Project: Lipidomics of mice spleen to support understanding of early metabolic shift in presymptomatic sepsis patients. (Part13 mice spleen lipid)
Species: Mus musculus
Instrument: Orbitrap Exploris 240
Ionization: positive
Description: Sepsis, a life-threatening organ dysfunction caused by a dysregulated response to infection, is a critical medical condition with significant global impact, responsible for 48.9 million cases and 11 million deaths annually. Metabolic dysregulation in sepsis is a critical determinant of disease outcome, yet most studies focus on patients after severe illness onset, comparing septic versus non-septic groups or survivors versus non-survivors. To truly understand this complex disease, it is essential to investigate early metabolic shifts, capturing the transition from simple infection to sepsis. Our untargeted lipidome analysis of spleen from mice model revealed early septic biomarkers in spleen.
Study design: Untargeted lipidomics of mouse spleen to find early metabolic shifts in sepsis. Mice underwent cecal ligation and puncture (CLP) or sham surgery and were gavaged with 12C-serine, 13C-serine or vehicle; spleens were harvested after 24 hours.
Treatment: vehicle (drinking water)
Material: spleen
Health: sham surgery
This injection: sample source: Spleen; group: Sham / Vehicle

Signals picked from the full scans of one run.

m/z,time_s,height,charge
900.136,592,7.6e5,-
920.201,592,3.2e5,-
908.202,592,2.2e5,-
1086.248,594,3.0e5,1
1049.205,594,2.6e5,-
809.654,595,6.2e5,-
850.250,595,5.4e5,1
821.626,595,2.3e5,-
815.215,596,6.9e5,1
1101.266,596,5.4e5,1
1073.235,597,5.1e5,1
1072.234,597,4.6e5,-
1100.267,598,5.1e5,-
796.621,601,8.7e5,1
782.608,601,3.1e5,1
750.544,604,1.9e6,1
1002.247,604,6.7e5,1
1058.311,604,6.5e5,1
760.238,604,6.2e5,1
733.622,604,3.8e5,1
816.577,604,2.4e5,-
1031.279,605,6.0e5,1
728.558,605,2.4e5,-
764.570,606,2.5e5,-
794.607,607,2.2e6,1
748.586,607,2.1e6,1
1030.280,607,6.6e5,-
564.535,607,5.9e5,-
768.554,607,5.4e5,1
586.520,607,3.8e5,1
787.680,608,4.3e5,-
546.525,608,3.0e5,1
1045.292,608,2.7e5,1
1018.265,608,2.7e5,-
877.574,608,2.4e5,-
1025.260,608,2.1e5,-
412.777,608,3.9e5,2
938.538,608,3.3e5,1
893.554,608,2.9e5,-
993.189,608,2.3e5,-
726.543,609,9.8e5,1
1010.251,609,2.7e5,-
860.524,609,2.1e5,-
824.557,610,1.7e6,1
1026.283,610,1.5e6,1
1005.167,610,1.3e6,1
870.553,610,7.6e5,1
859.691,610,3.3e5,-
818.609,610,3.3e5,1
844.652,610,3.2e5,-
565.540,610,2.5e5,-
1040.300,610,1.3e6,1
991.186,610,6.5e5,1
990.189,610,5.5e5,-
834.599,610,4.2e5,1
728.604,610,4.1e5,1
967.211,610,3.5e5,1
942.560,610,3.3e5,1
1011.250,610,3.2e5,-
970.557,610,2.9e5,1
845.653,610,2.9e5,1
945.576,610,2.6e5,-
805.574,610,2.5e5,2
876.572,611,4.6e5,-
809.084,611,3.0e5,-
1000.256,611,2.2e5,1
989.187,612,4.2e5,-
815.626,612,2.8e5,-
866.544,612,2.6e5,-
740.518,612,3.2e5,-
809.656,614,4.5e5,-
1072.234,616,1.4e6,1
862.632,616,8.7e5,1
560.471,616,2.3e5,-
728.230,617,6.3e5,-
730.228,617,2.9e5,1
537.395,618,2.7e5,1
1100.266,618,1.7e6,1
1086.249,618,4.2e5,1
729.230,619,4.2e5,-
282.905,621,2.8e5,-
288.922,622,2.2e5,-
776.558,622,4.0e5,1
820.583,622,3.2e5,1
824.615,622,2.6e5,1
802.285,624,9.2e5,1
1161.233,624,5.6e5,-
1162.232,624,7.1e5,1
762.237,624,2.9e5,-
1104.170,625,1.1e6,1
926.252,625,8.0e5,-
982.313,625,6.2e5,1
867.248,625,5.7e5,-
841.172,625,4.6e5,-
956.280,625,2.6e5,-
746.260,625,2.5e5,-
855.150,626,2.5e6,1
1160.232,626,6.3e5,-
744.260,626,4.9e5,-
954.280,626,3.6e5,-
223.064,626,3.2e5,-
816.299,626,3.1e5,1
820.193,626,1.9e6,-
891.213,626,3.1e5,-
484.384,626,2.4e5,-
876.267,627,2.5e6,1
890.282,627,7.1e5,-
927.252,627,5.8e5,1
745.622,628,1.4e6,1
840.172,628,5.6e5,-
745.260,628,4.9e5,-
726.542,628,4.7e5,-
821.191,628,1.2e6,-
835.274,628,4.3e5,-
227.448,628,4.1e5,-
371.241,628,3.7e5,-
248.059,628,3.6e5,-
304.300,628,2.9e5,-
299.062,629,1.7e6,1
1025.300,629,1.6e6,-
866.249,629,1.4e6,-
1013.306,629,1.4e6,1
841.644,629,1.1e6,-
1023.215,629,1.1e6,-
860.236,629,6.3e5,-
1012.306,629,1.1e6,-
812.518,629,9.7e5,-
852.509,629,9.4e5,-
249.576,629,7.0e5,-
250.076,629,6.0e5,-
355.070,630,2.1e6,1
1000.463,630,8.3e5,-
445.120,630,5.7e5,-
848.616,630,5.0e5,-
792.603,630,4.5e5,-
250.068,630,4.3e5,-
1022.218,631,1.9e6,-
1039.315,631,1.5e6,-
285.010,631,1.0e6,-
308.026,631,9.5e5,-
806.503,631,9.3e5,1
1060.348,631,8.5e5,-
225.043,631,8.4e5,-
371.101,631,7.3e5,-
227.452,631,6.8e5,-
1024.216,631,6.4e5,-
249.819,631,4.8e5,-
227.022,631,4.1e5,-
999.180,631,2.7e6,1
268.978,631,1.6e6,-
999.115,631,1.3e6,1
874.488,631,7.2e5,-
249.826,631,6.6e5,2
750.593,631,4.9e5,-
813.522,631,4.6e5,-
203.086,632,1.6e6,-
740.556,632,1.3e6,-
711.521,632,1.2e6,-
770.606,632,6.4e5,-
842.646,632,5.9e5,-
788.030,632,5.3e5,-
1024.304,632,4.8e5,-
1345.938,633,1.2e6,-
1003.218,633,6.4e5,-
753.563,633,6.4e5,-
709.556,633,6.1e5,-
779.594,633,5.2e5,-
249.568,633,4.4e5,-
964.253,633,2.0e6,1
721.507,633,1.6e6,-
1384.972,633,1.3e6,1
999.465,633,9.2e5,-
429.089,633,6.3e5,-
748.544,633,5.8e5,-
681.523,633,4.5e5,-
281.051,634,5.8e5,-
415.037,634,5.6e5,-
1413.007,634,4.0e5,1
1347.882,635,2.6e6,1
694.496,635,2.4e6,1
749.588,635,2.2e6,-
1363.856,635,1.2e6,1
778.589,635,1.2e6,-
780.569,635,8.5e5,-
851.522,635,5.8e5,-
663.527,635,5.8e5,-
1049.200,636,3.9e5,-
818.279,636,3.7e5,-
848.506,637,6.2e5,1
928.251,638,3.4e5,-
484.385,638,3.1e5,-
537.535,640,4.2e5,-
610.625,640,3.3e5,-
214.918,640,2.5e5,-
820.622,640,1.2e6,1
816.550,640,4.1e5,-
1042.302,643,4.2e5,-
540.535,644,6.1e5,1
1012.262,644,5.6e5,1
282.905,645,3.1e5,-
744.591,645,1.0e6,1
1041.308,645,4.9e5,-
790.613,645,2.5e5,1
951.199,645,2.3e5,-
775.604,651,9.4e5,-
822.637,653,2.6e6,1
862.252,654,6.5e5,1
855.150,654,2.2e5,-
817.194,655,2.2e5,1
774.601,656,2.0e6,-
1042.320,656,2.3e5,-
876.268,656,2.1e5,-
766.536,657,6.8e5,-
865.251,657,2.4e5,-
836.617,657,1.1e6,1
742.573,657,7.2e5,1
776.606,657,2.5e5,-
1104.174,658,2.8e5,1
767.538,658,3.3e5,-
1107.170,660,2.1e5,-
794.607,660,1.2e6,1
834.599,660,4.9e5,1
371.240,660,4.0e5,-
790.507,660,2.9e5,-
774.541,662,8.3e5,1
878.245,662,6.5e5,1
825.650,662,2.3e5,1
798.541,663,5.2e5,1
771.571,663,3.4e5,-
768.588,665,1.3e6,1
784.562,666,2.7e5,1
222.112,666,2.1e5,-
670.188,668,1.6e6,1
774.253,668,4.5e5,1
1104.263,668,4.1e5,-
968.205,669,9.3e5,1
802.575,669,2.5e5,-
1072.234,670,7.0e5,-
1103.266,670,6.6e5,-
1086.250,670,3.1e5,1
782.569,671,2.8e5,-
1100.266,672,9.9e5,1
1073.235,672,7.4e5,1
839.635,673,8.5e5,-
800.617,674,3.9e5,1
838.632,675,1.5e6,-
824.616,675,1.3e6,1
840.638,676,2.5e5,-
778.572,681,1.8e6,1
862.251,683,1.2e6,1
857.148,684,4.9e5,1
676.529,685,2.3e5,1
876.267,686,2.4e5,1
855.150,687,7.0e5,1
817.193,687,4.1e5,1
712.289,687,1.8e6,1
772.622,691,1.8e6,-
1058.256,691,3.1e5,1
773.625,693,9.4e5,1
754.575,693,1.4e6,1
864.648,695,3.6e5,1
984.237,696,9.1e5,-
985.237,697,9.1e5,1
822.637,699,7.9e5,1
774.253,700,3.4e5,1
762.601,701,3.5e5,-
766.612,702,3.0e5,-
1104.265,702,2.8e5,1
702.544,703,2.5e6,1
663.454,703,1.8e6,1
1100.266,704,6.8e5,1
722.529,704,5.7e5,1
800.616,705,9.4e5,1
708.512,705,8.9e5,1
1072.234,706,4.1e5,1
794.569,707,1.3e6,1
1044.204,707,2.2e6,1
780.590,707,7.7e5,1
1048.201,707,7.5e5,-
770.570,709,2.2e6,1
1047.203,709,1.3e6,-
1049.204,709,3.4e5,-
1134.254,715,3.1e5,-
1192.315,715,2.8e5,1
1136.255,715,2.7e5,-
1190.316,717,2.8e5,1
774.541,717,1.2e6,1
812.616,717,4.0e5,1
796.524,717,3.7e5,1
1135.255,717,3.2e5,-
825.649,717,2.7e5,1
858.493,717,2.4e5,1
1137.255,717,2.3e5,1
790.508,718,4.1e5,1
371.240,719,3.0e5,-
785.653,722,1.2e6,1
788.269,723,4.7e5,1
772.621,723,1.3e6,1
729.562,723,2.8e5,-
778.575,726,2.4e6,1
1013.269,726,1.8e6,-
864.648,726,4.1e5,-
848.654,726,3.6e5,-
800.556,726,2.4e5,-
1040.298,726,6.6e5,1
1026.281,727,6.3e5,1
728.559,727,5.2e5,-
1005.167,727,4.9e5,1
782.569,727,4.8e5,1
1012.268,728,2.0e6,-
1014.267,728,1.7e6,1
704.559,728,4.2e5,-
908.239,729,1.4e6,1
784.582,729,5.3e5,1
912.237,732,3.2e5,-
1044.204,734,2.4e6,1
1100.266,734,8.9e5,1
1072.234,735,4.8e5,1
1191.317,737,4.0e5,-
610.221,738,7.5e5,1
1134.254,738,6.3e5,1
740.265,738,6.0e5,1
1190.316,738,3.3e5,-
1192.316,739,3.7e5,1
835.259,742,2.6e5,-
834.259,744,3.4e5,-
836.258,744,2.3e5,-
1010.325,749,2.2e5,1
938.283,750,3.8e5,-
811.607,750,3.1e5,-
668.263,751,1.3e6,1
814.679,751,4.3e5,1
895.619,751,2.1e5,1
728.559,752,1.1e6,1
939.285,752,3.9e5,1
810.599,752,8.4e5,-
948.361,753,2.1e6,1
1074.233,753,2.9e5,1
754.575,754,2.2e6,1
934.334,754,1.1e6,1
815.213,754,4.7e5,1
203.086,754,4.2e5,-
919.310,754,4.1e5,-
893.184,754,4.0e5,1
299.062,754,3.2e5,-
915.229,754,3.1e5,-
202.078,754,1.7e6,1
833.652,754,7.1e5,1
355.070,754,4.4e5,-
359.029,754,2.4e5,1
734.607,754,2.2e5,1
1100.266,755,7.4e5,1
937.344,755,3.0e5,1
785.653,755,1.2e6,-
933.324,755,7.5e5,-
892.183,755,4.6e5,-
892.206,755,4.0e5,1
1072.234,755,3.6e5,1
913.232,757,5.3e5,1
786.657,757,7.4e5,1
964.301,759,8.0e5,1
780.591,761,5.8e5,1
1011.252,766,2.2e5,-
991.183,767,3.2e5,-
1030.282,767,3.0e5,1
1026.283,767,9.7e5,1
718.295,767,4.6e5,1
990.188,767,2.2e5,-
818.279,768,9.5e5,1
741.195,769,9.6e5,1
990.237,770,3.6e5,-
818.565,771,4.6e5,1
665.536,772,2.4e5,-
548.540,775,5.8e5,-
639.640,775,3.9e5,-
588.533,776,5.0e5,1
566.551,777,1.1e6,1
640.644,777,2.1e5,-
549.544,778,2.6e5,-
838.633,779,9.6e5,-
864.648,779,1.3e6,1
839.635,781,5.9e5,-
990.191,783,5.7e5,-
1005.167,783,8.8e5,1
991.186,783,7.4e5,1
989.187,783,4.5e5,-
785.653,783,3.1e5,1
1026.283,784,1.3e6,1
967.211,784,5.0e5,-
1072.234,784,7.1e5,1
1029.283,784,6.2e5,1
968.210,784,5.5e5,1
1049.210,784,3.5e5,1
836.616,784,2.4e5,-
730.575,785,4.2e5,1
1086.249,785,4.1e5,-
1088.249,785,3.4e5,1
720.554,785,2.9e5,-
1051.155,785,2.6e5,1
510.525,785,2.3e5,-
